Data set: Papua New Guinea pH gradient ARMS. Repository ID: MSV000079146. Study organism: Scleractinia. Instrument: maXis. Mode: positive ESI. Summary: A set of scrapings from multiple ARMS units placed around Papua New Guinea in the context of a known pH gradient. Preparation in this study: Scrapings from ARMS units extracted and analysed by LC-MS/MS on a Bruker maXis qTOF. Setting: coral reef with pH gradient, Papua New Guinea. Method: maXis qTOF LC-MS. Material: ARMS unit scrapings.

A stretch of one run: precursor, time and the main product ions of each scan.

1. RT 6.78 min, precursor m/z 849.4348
> 50 % at m/z 309.116.
10–50 % at m/z 310.120 / 327.127 / 328.126.
≤ 10 % at m/z 307.102 / 308.144 / 311.132 / 312.120 / 313.108 / 325.110 / 329.141 / 347.156 / 369.241 / 495.319 / 502.530 / 509.248 / 577.252 / 578.289.

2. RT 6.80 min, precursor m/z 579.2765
> 50 % at m/z 309.117.
10–50 % at m/z 159.123 / 215.143 / 217.194 / 220.926 / 239.968 / 301.127 / 301.165 / 310.124 / 312.117 / 313.118 / 315.131 / 327.129 / 377.121 / 467.351 / 499.376 / 533.826 / 577.248.

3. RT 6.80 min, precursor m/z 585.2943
> 50 % at m/z 315.132.
10–50 % at m/z 125.099 / 184.071 / 197.151 / 220.950 / 226.957 / 263.095 / 282.091 / 311.138 / 313.960 / 316.144 / 317.132 / 317.213 / 372.149 / 494.057 / 517.115 / 568.334 / 583.427.

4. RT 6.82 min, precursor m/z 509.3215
> 50 % at m/z 509.323.
10–50 % at m/z 465.315 / 507.326.
≤ 10 % at m/z 107.966 / 150.138 / 162.099 / 184.068 / 206.125 / 219.131 / 280.952 / 290.149 / 332.800 / 356.198 / 388.248 / 393.082 / 420.176 / 434.206 / 466.326.

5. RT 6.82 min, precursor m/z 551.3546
> 50 % at m/z 551.353.
10–50 % at m/z 184.070 / 213.043 / 213.177 / 258.105 / 275.111 / 309.119 / 316.139 / 327.078 / 418.102 / 444.283 / 491.035 / 528.806 / 548.279 / 549.273.
≤ 10 % at m/z 224.913 / 312.244 / 464.343.

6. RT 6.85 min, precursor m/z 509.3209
> 50 % at m/z 507.327.
10–50 % at m/z 371.153.
≤ 10 % at m/z 147.045 / 200.953 / 243.113 / 259.101 / 266.096 / 299.089 / 315.192 / 356.198 / 372.187 / 377.261 / 381.179 / 393.178 / 439.135 / 446.216 / 469.323 / 506.324.

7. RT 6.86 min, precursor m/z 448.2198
> 50 % at m/z 448.222.
10–50 % at m/z 168.075 / 246.152 / 273.207 / 290.133 / 313.111.
≤ 10 % at m/z 135.096 / 158.960 / 174.017 / 180.105 / 230.899 / 337.146 / 353.211 / 401.170 / 408.204 / 412.247 / 413.230 / 419.175.

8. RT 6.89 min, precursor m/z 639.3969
> 50 % at m/z 639.406.
10–50 % at m/z 158.963 / 184.074 / 200.953 / 227.956 / 311.830 / 349.950 / 374.210 / 393.237 / 467.291 / 485.313 / 525.918 / 547.334 / 578.249 / 584.304 / 587.069 / 621.399 / 637.409.

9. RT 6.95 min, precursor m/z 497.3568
> 50 % at m/z 495.344 / 497.362.
10–50 % at m/z 209.114 / 219.073 / 276.176 / 310.191 / 324.123 / 327.231 / 328.232 / 329.239 / 330.207 / 345.234 / 356.229 / 385.183 / 412.297.
≤ 10 % at m/z 158.965 / 180.920 / 258.166.

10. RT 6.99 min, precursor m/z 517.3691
> 50 % at m/z 517.370.
10–50 % at m/z 109.099 / 226.948 / 243.027 / 243.943 / 345.035 / 371.221 / 382.277.
≤ 10 % at m/z 177.174 / 189.051 / 190.082 / 234.088 / 257.100 / 324.891 / 339.127 / 348.214 / 389.246 / 515.321.

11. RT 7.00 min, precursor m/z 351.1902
> 50 % at m/z 179.141.
10–50 % at m/z 110.977 / 123.086 / 146.071 / 175.042 / 175.108 / 175.145 / 180.153 / 191.164 / 193.056 / 193.158 / 194.952 / 209.192 / 247.064 / 265.135 / 301.168 / 312.143 / 349.181.

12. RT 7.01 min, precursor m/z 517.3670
> 50 % at m/z 517.371.
10–50 % at m/z 135.112 / 149.128 / 158.961 / 199.117 / 203.103 / 213.165 / 226.941 / 234.112 / 243.104 / 255.137 / 267.901 / 305.143 / 357.217 / 388.288 / 448.863 / 512.847 / 514.357.

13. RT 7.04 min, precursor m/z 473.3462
> 50 % at m/z 473.341.
10–50 % at m/z 107.088 / 119.085 / 119.090 / 123.079 / 133.096 / 147.114 / 149.131 / 161.133 / 165.124 / 175.112 / 221.154 / 227.182 / 233.154 / 271.201 / 297.229 / 299.234 / 339.269.

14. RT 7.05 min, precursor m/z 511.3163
> 50 % at m/z 137.063 / 137.135 / 149.132 / 191.137 / 205.010 / 205.116 / 227.185 / 243.135 / 314.115 / 342.171 / 433.347 / 437.342 / 468.341 / 509.324.
10–50 % at m/z 189.081 / 205.158 / 217.130 / 297.224.

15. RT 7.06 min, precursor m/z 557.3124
> 50 % at m/z 557.315.
10–50 % at m/z 115.076 / 116.068 / 129.987 / 288.917 / 379.871 / 385.190 / 401.238 / 403.222 / 439.261 / 457.261 / 493.293 / 494.305 / 516.414 / 529.335 / 554.864.
≤ 10 % at m/z 217.194 / 225.084.

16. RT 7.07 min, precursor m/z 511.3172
> 50 % at m/z 511.320.
10–50 % at m/z 137.059 / 145.108 / 159.118 / 163.073 / 163.195 / 176.147 / 187.140 / 203.139 / 214.061 / 255.205 / 294.229 / 320.125 / 343.217 / 391.256 / 392.270 / 484.232 / 509.320.

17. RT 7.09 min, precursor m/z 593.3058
> 50 % at m/z 593.310.
10–50 % at m/z 533.297.
≤ 10 % at m/z 158.959 / 161.054 / 163.076 / 200.952 / 231.134 / 289.066 / 293.113 / 295.161 / 307.148 / 317.137 / 327.654 / 339.221 / 379.277 / 440.095 / 515.780 / 534.281.

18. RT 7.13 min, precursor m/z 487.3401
> 50 % at m/z 487.339.
10–50 % at m/z 107.087 / 123.117 / 171.109 / 207.044 / 267.197 / 305.004 / 336.879 / 342.292 / 350.895 / 375.191 / 403.293 / 405.065 / 421.098 / 438.197 / 440.241.
≤ 10 % at m/z 194.932 / 418.220.

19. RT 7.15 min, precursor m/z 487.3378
> 50 % at m/z 487.344.
10–50 % at m/z 90.984 / 151.078 / 203.003 / 220.932 / 226.960 / 269.136 / 277.142 / 282.899 / 292.871 / 314.214 / 342.285 / 354.326 / 441.348 / 447.284 / 453.277 / 467.161 / 483.182.

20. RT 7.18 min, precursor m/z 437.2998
> 50 % at m/z 437.299.
10–50 % at m/z 275.118 / 282.904 / 307.110 / 367.215 / 369.229 / 371.170 / 378.220.
≤ 10 % at m/z 173.081 / 221.112 / 237.109 / 295.086 / 330.988 / 339.185 / 364.286 / 393.260 / 397.146 / 417.293.

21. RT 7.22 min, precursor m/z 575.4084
> 50 % at m/z 575.413.
10–50 % at m/z 235.137 / 330.177.
≤ 10 % at m/z 133.032 / 181.076 / 220.926 / 249.161 / 285.104 / 291.107 / 307.142 / 340.924 / 362.931 / 386.936 / 388.955 / 404.261 / 428.862 / 457.226 / 475.774.

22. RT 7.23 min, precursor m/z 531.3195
> 50 % at m/z 495.344.
10–50 % at m/z 496.346 / 531.323.
≤ 10 % at m/z 145.096 / 174.958 / 194.936 / 259.155 / 278.177 / 308.969 / 324.900 / 329.248 / 334.924 / 348.183 / 430.334 / 480.425 / 495.406 / 495.412 / 498.367.

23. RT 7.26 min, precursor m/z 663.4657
> 50 % at m/z 663.462.
10–50 % at m/z 153.056 / 189.010 / 194.064 / 218.110 / 224.171 / 282.278 / 293.100 / 295.678 / 320.867 / 351.146 / 375.285 / 401.132 / 407.148 / 458.811 / 548.777 / 601.225 / 661.430.

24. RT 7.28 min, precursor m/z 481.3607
> 50 % at m/z 481.366.
10–50 % at m/z 191.102 / 313.249 / 329.244 / 330.248 / 341.243 / 397.309.
≤ 10 % at m/z 131.090 / 143.066 / 149.050 / 175.108 / 324.234 / 329.288 / 335.030 / 342.245 / 357.134 / 437.302 / 458.350.

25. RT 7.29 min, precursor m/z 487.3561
> 50 % at m/z 487.360.
10–50 % at m/z 217.109 / 232.932 / 321.148 / 335.664 / 447.276 / 485.293 / 485.331.
≤ 10 % at m/z 197.098 / 266.921 / 279.154 / 283.208 / 297.172 / 305.154 / 349.261 / 357.232 / 428.157 / 434.145.

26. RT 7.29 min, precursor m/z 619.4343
> 50 % at m/z 619.437.
10–50 % at m/z 132.056 / 200.956 / 275.201 / 285.188 / 293.212 / 353.234 / 379.914 / 428.108 / 456.928 / 470.143 / 481.102 / 481.369 / 496.344 / 498.806 / 573.254 / 577.254 / 605.238.

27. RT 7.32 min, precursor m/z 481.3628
> 50 % at m/z 329.242 / 481.367.
10–50 % at m/z 191.104 / 313.253 / 314.251 / 330.245 / 341.245 / 379.293 / 397.306 / 398.309 / 463.362.
≤ 10 % at m/z 159.085 / 176.111 / 210.908 / 352.071 / 374.187 / 401.230 / 404.841.

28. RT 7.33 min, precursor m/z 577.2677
> 50 % at m/z 495.345.
10–50 % at m/z 236.925 / 496.351 / 575.408.
≤ 10 % at m/z 127.110 / 205.121 / 206.172 / 211.188 / 247.064 / 269.875 / 288.917 / 297.188 / 379.247 / 469.271 / 493.035 / 498.353 / 508.273 / 575.268.

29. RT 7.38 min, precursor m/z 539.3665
> 50 % at m/z 539.367.
10–50 % at m/z 137.128 / 155.027 / 167.142 / 193.114 / 200.048 / 200.951 / 223.088 / 224.132 / 275.148 / 373.224 / 451.486 / 477.335 / 479.348 / 482.377 / 531.349 / 536.859 / 537.362.

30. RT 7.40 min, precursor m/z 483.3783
> 50 % at m/z 483.380.
10–50 % at m/z 133.098 / 157.103 / 174.145 / 379.222 / 398.311 / 481.361.
≤ 10 % at m/z 108.049 / 144.933 / 177.088 / 200.957 / 217.082 / 257.203 / 262.929 / 268.115 / 281.265 / 329.251 / 366.308.

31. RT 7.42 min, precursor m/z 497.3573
> 50 % at m/z 345.238 / 497.359.
10–50 % at m/z 158.962 / 313.247 / 346.243 / 355.255 / 495.342.
≤ 10 % at m/z 139.033 / 195.096 / 237.111 / 252.125 / 271.236 / 276.168 / 318.922 / 347.258 / 372.270 / 400.897 / 411.296.

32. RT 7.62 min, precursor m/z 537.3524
> 50 % at m/z 537.353.
10–50 % at m/z 200.948 / 378.921 / 383.257 / 477.332 / 478.333.
≤ 10 % at m/z 177.083 / 194.935 / 196.107 / 261.155 / 271.919 / 302.936 / 305.118 / 394.840 / 399.199 / 428.144 / 504.305 / 535.328.

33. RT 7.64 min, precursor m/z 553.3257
> 50 % at m/z 553.332.
10–50 % at m/z 135.122 / 186.936 / 251.126 / 477.386.
≤ 10 % at m/z 123.042 / 133.096 / 191.137 / 227.098 / 262.922 / 279.024 / 330.903 / 401.178 / 439.323 / 476.251 / 491.314 / 533.260 / 550.470.

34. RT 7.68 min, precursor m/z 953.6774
> 50 % at m/z 537.355.
10–50 % at m/z 538.358 / 539.364.
≤ 10 % at m/z 255.092 / 264.928 / 313.846 / 329.364 / 435.244 / 439.318 / 528.865 / 537.551 / 540.359 / 543.492 / 608.384 / 633.887 / 644.837 / 706.495 / 882.761.

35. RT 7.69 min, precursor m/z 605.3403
> 50 % at m/z 537.350.
10–50 % at m/z 226.957 / 262.918 / 265.190 / 288.920 / 295.134 / 347.262 / 434.721 / 467.324 / 495.774 / 538.359.
≤ 10 % at m/z 231.131 / 237.106 / 279.153 / 407.745 / 533.181 / 568.792 / 603.404.

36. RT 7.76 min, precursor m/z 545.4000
> 50 % at m/z 545.408.
10–50 % at m/z 132.986 / 139.074 / 158.957 / 234.107 / 293.179 / 327.889 / 341.160 / 347.205 / 361.254 / 410.190 / 440.305 / 443.342 / 447.370 / 461.258 / 474.261 / 483.367 / 543.365.

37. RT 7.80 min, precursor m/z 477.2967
> 50 % at m/z 477.298.
10–50 % at m/z 181.078 / 294.102 / 395.335 / 407.304 / 475.324.
≤ 10 % at m/z 211.096 / 274.923 / 305.174 / 312.227 / 347.200 / 367.190 / 407.263 / 409.278 / 417.326 / 461.214 / 475.205 / 475.391.

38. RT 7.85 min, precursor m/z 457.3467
> 50 % at m/z 457.349.
10–50 % at m/z 131.083 / 161.072 / 167.067 / 171.052 / 189.131 / 257.068 / 277.288 / 293.366 / 309.116 / 328.213 / 344.214 / 349.204 / 351.206 / 361.201 / 415.264 / 419.252 / 455.335.

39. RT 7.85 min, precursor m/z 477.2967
> 50 % at m/z 343.196.
10–50 % at m/z 105.069 / 108.088 / 135.116 / 137.133 / 138.099 / 153.091 / 179.110 / 213.073 / 221.156 / 266.148 / 305.133 / 344.195 / 349.211 / 349.269 / 361.200 / 432.364 / 475.283.

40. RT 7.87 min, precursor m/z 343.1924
> 50 % at m/z 343.191.
10–50 % at m/z 96.991 / 109.098 / 110.974 / 111.984 / 117.071 / 120.088 / 145.100 / 163.933 / 183.030 / 183.051 / 189.157 / 193.053 / 195.027 / 201.042 / 242.077 / 253.144 / 341.177.

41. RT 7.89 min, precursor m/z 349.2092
> 50 % at m/z 131.083 / 335.139.
10–50 % at m/z 203.179 / 347.266.

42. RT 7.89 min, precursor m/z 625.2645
> 50 % at m/z 625.265.
10–50 % at m/z 148.948 / 404.929 / 419.430 / 494.260 / 521.255 / 537.254 / 538.259 / 539.266 / 540.271 / 565.246 / 565.362 / 566.246 / 581.266 / 582.272 / 607.257 / 608.258 / 609.293.

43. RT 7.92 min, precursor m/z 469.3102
> 50 % at m/z 469.313.
10–50 % at m/z 107.083.
≤ 10 % at m/z 137.100 / 158.967 / 243.125 / 295.147 / 304.917 / 320.197 / 325.195 / 343.239 / 355.151 / 450.349 / 457.464 / 467.182 / 467.234.

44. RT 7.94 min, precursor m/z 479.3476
> 50 % at m/z 479.346.
10–50 % at m/z 97.065 / 121.104 / 142.930 / 162.103 / 224.209 / 244.181 / 245.177 / 259.167 / 311.235 / 325.217 / 327.229 / 328.230 / 381.135 / 413.196 / 461.135 / 461.342.
≤ 10 % at m/z 187.110.

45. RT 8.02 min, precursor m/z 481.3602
> 50 % at m/z 479.348 / 481.367.
10–50 % at m/z 127.077 / 128.948 / 191.110 / 194.932 / 257.144 / 313.250 / 314.270 / 325.213 / 327.230 / 328.236 / 350.957 / 359.236 / 363.170 / 395.316 / 449.231 / 462.826.

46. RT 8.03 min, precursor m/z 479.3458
> 50 % at m/z 327.229 / 479.353.
10–50 % at m/z 191.107 / 328.234.
≤ 10 % at m/z 142.957 / 145.879 / 230.923 / 243.138 / 244.176 / 279.111 / 309.123 / 313.242 / 329.230 / 375.242 / 405.266 / 425.234 / 437.357 / 463.358.

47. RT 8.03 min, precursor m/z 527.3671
> 50 % at m/z 144.926 / 226.945 / 252.888 / 294.946 / 319.094.
10–50 % at m/z 142.968 / 145.087 / 151.073 / 174.939 / 200.953 / 210.951 / 299.207 / 303.172 / 319.215 / 326.211 / 331.963 / 490.260 / 524.234.

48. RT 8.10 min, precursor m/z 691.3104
> 50 % at m/z 691.319.
10–50 % at m/z 200.954 / 226.943 / 285.027 / 301.093 / 305.908 / 336.124 / 336.931 / 337.252 / 339.280 / 383.873 / 418.879 / 420.871 / 429.154 / 473.194 / 491.221 / 554.151 / 654.822.

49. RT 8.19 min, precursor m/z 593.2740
> 50 % at m/z 593.275.
≤ 10 % at m/z 123.073 / 176.935 / 200.957 / 230.947 / 321.915 / 323.195 / 404.193 / 415.052 / 441.327 / 459.215 / 519.280 / 520.228 / 534.251 / 534.312 / 553.115 / 561.275 / 590.246.

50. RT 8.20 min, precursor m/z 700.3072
> 50 % at m/z 659.286.
10–50 % at m/z 158.967 / 362.929 / 635.276 / 660.279 / 661.292.
≤ 10 % at m/z 223.105 / 304.889 / 317.201 / 347.263 / 386.239 / 445.123 / 485.358 / 540.254 / 631.754 / 650.612 / 660.391 / 677.289.

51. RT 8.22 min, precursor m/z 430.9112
> 50 % at m/z 158.963 / 226.951.
10–50 % at m/z 137.056 / 156.140 / 264.988 / 273.218 / 294.947 / 301.211 / 318.910 / 321.246 / 334.165 / 344.211 / 361.205 / 363.216 / 373.303 / 428.323 / 429.197 / 429.253.

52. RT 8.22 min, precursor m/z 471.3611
> 50 % at m/z 471.365.
10–50 % at m/z 87.041 / 116.056 / 156.967 / 158.963 / 200.956 / 226.967 / 321.242 / 326.874 / 334.063 / 368.248 / 369.234 / 401.283 / 409.211 / 469.333 / 469.795.
≤ 10 % at m/z 376.845 / 468.717.

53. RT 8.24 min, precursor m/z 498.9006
> 50 % at m/z 226.951.
10–50 % at m/z 158.963 / 227.953 / 247.914 / 294.941 / 315.158 / 337.693 / 403.224 / 431.332 / 434.255 / 479.356 / 497.290 / 497.376.
≤ 10 % at m/z 196.069 / 344.862 / 493.489 / 496.345.

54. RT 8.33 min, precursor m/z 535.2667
> 50 % at m/z 535.272.
10–50 % at m/z 533.253.
≤ 10 % at m/z 194.933 / 221.149 / 228.020 / 235.131 / 262.920 / 263.115 / 263.208 / 264.922 / 282.265 / 289.205 / 417.335 / 433.201 / 508.290 / 515.257 / 516.247 / 532.402.

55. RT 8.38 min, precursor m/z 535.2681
> 50 % at m/z 535.272.
≤ 10 % at m/z 262.916 / 328.217 / 328.242 / 329.234 / 336.923 / 426.179 / 431.313 / 447.222 / 467.221 / 475.439 / 505.147 / 506.230 / 507.276 / 510.326 / 515.247 / 532.833 / 533.245.

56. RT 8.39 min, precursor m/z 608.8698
> 50 % at m/z 327.226.
10–50 % at m/z 145.058 / 158.971 / 166.060 / 226.948 / 268.935 / 328.229 / 336.927 / 395.209 / 404.921 / 435.299 / 449.316 / 474.212 / 528.212 / 607.291.
≤ 10 % at m/z 124.130 / 281.166 / 301.207.

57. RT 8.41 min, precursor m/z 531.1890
> 50 % at m/z 327.228.
10–50 % at m/z 107.969 / 111.043 / 158.963 / 261.114 / 262.921 / 269.091 / 270.124 / 328.226 / 329.240 / 339.134 / 391.066 / 413.303 / 437.136 / 467.398 / 500.270 / 507.319 / 529.388.

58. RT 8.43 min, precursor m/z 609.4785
> 50 % at m/z 327.223.
10–50 % at m/z 169.106 / 185.053 / 200.949 / 202.978 / 218.964 / 226.950 / 249.074 / 297.887 / 302.216 / 328.229 / 336.925 / 338.090 / 360.895 / 402.850 / 446.410 / 533.334 / 606.419.

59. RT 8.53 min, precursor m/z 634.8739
> 50 % at m/z 158.964 / 226.951.
10–50 % at m/z 151.139 / 200.161 / 200.944 / 221.107 / 261.113 / 286.911 / 292.221 / 294.943 / 327.932 / 335.183 / 336.917 / 362.928 / 383.315 / 384.083 / 462.407 / 632.479.

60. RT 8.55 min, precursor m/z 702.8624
> 50 % at m/z 226.950.
10–50 % at m/z 158.964 / 191.139 / 227.965 / 245.147 / 265.962 / 301.189 / 346.225 / 352.227 / 362.928 / 364.954 / 432.251 / 439.877 / 479.073 / 506.193 / 617.306 / 635.341 / 699.493.

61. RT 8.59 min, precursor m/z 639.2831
> 50 % at m/z 639.280.
10–50 % at m/z 281.138 / 299.188 / 306.896 / 400.208 / 434.885 / 536.255 / 552.273 / 553.273 / 565.293 / 579.249 / 580.266 / 593.274 / 593.308 / 596.281 / 621.273 / 621.294 / 622.280.

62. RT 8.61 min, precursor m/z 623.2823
> 50 % at m/z 623.278.
10–50 % at m/z 177.080 / 200.954 / 226.947 / 262.903 / 307.204 / 336.926 / 405.397 / 503.318 / 535.328 / 545.260 / 546.262 / 573.280 / 574.248 / 605.277 / 606.279 / 620.493 / 621.393.

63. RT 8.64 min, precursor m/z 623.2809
> 50 % at m/z 605.281 / 623.284.
10–50 % at m/z 164.037 / 200.951 / 226.950 / 263.120 / 353.053 / 363.233 / 453.966 / 545.251 / 546.255 / 547.256 / 573.253 / 574.258 / 577.262 / 592.267 / 605.186 / 606.274.

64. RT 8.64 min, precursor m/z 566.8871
> 50 % at m/z 226.949.
10–50 % at m/z 90.978 / 106.951 / 121.102 / 158.963 / 176.979 / 229.075 / 315.222 / 366.217 / 385.167 / 415.253.
≤ 10 % at m/z 156.022 / 187.153 / 289.925 / 385.241 / 430.890 / 549.264 / 565.275.

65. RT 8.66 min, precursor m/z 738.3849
> 50 % at m/z 738.388.
10–50 % at m/z 141.087 / 158.959 / 197.973 / 226.945 / 294.942 / 336.915 / 379.331 / 385.234 / 449.247 / 464.865 / 566.866 / 604.208 / 702.933 / 718.873 / 729.537.
≤ 10 % at m/z 200.946 / 491.687.

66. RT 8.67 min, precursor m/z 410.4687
> 50 % at m/z 410.472.
10–50 % at m/z 116.079 / 140.953 / 181.083 / 186.218 / 242.291 / 270.312 / 292.238 / 372.182.
≤ 10 % at m/z 226.944 / 282.210 / 353.244 / 401.821 / 407.652 / 408.219.

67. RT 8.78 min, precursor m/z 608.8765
> 50 % at m/z 200.950.
10–50 % at m/z 130.992 / 158.963 / 172.981 / 174.955 / 226.951 / 259.167 / 268.934 / 326.221 / 331.944 / 336.913 / 341.201 / 354.168 / 380.910 / 541.118 / 576.387 / 577.367 / 588.032.

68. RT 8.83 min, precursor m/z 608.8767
> 50 % at m/z 200.950.
10–50 % at m/z 202.955 / 207.113 / 226.959 / 263.085 / 320.860 / 329.151 / 362.928 / 364.883 / 378.933 / 387.328 / 404.926 / 447.950 / 537.250 / 538.282 / 576.402 / 594.335 / 605.380.

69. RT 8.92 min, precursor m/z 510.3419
> 50 % at m/z 510.346.
10–50 % at m/z 137.058 / 175.168 / 200.955 / 207.101 / 218.913 / 226.954 / 243.949 / 303.900 / 336.920 / 431.474 / 444.322 / 470.315 / 492.364 / 507.192.
≤ 10 % at m/z 288.910 / 440.141 / 452.883.

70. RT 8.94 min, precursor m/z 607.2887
> 50 % at m/z 607.294.
10–50 % at m/z 200.952 / 547.273.
≤ 10 % at m/z 158.962 / 200.874 / 226.958 / 262.920 / 265.960 / 336.921 / 378.903 / 404.909 / 465.798 / 506.234 / 534.851 / 549.224 / 549.269 / 575.244 / 605.367.

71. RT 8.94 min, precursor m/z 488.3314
> 50 % at m/z 488.332.
10–50 % at m/z 200.952 / 201.944 / 216.923 / 226.953 / 243.942 / 393.166 / 455.756 / 456.745 / 481.263.
≤ 10 % at m/z 158.968 / 247.120 / 276.943 / 353.263 / 373.224 / 410.882 / 423.041 / 486.380.

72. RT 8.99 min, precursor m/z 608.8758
> 50 % at m/z 200.952.
10–50 % at m/z 137.016 / 158.963 / 159.963 / 184.074 / 226.959 / 243.934 / 265.951 / 267.980 / 268.964 / 308.183 / 336.925 / 419.187 / 440.205 / 465.233 / 507.248 / 539.831 / 607.293.

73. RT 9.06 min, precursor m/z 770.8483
> 50 % at m/z 226.950.
10–50 % at m/z 362.928 / 363.929 / 371.190 / 430.910 / 498.928.
≤ 10 % at m/z 158.962 / 197.078 / 294.930 / 364.925 / 424.902 / 429.847 / 498.903 / 498.912 / 530.859 / 624.861 / 629.516 / 650.861.

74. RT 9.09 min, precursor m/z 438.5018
> 50 % at m/z 438.500.
10–50 % at m/z 142.942 / 173.083 / 403.692.
≤ 10 % at m/z 214.253 / 230.913 / 242.955 / 243.283 / 257.293 / 352.197 / 375.268 / 422.357.
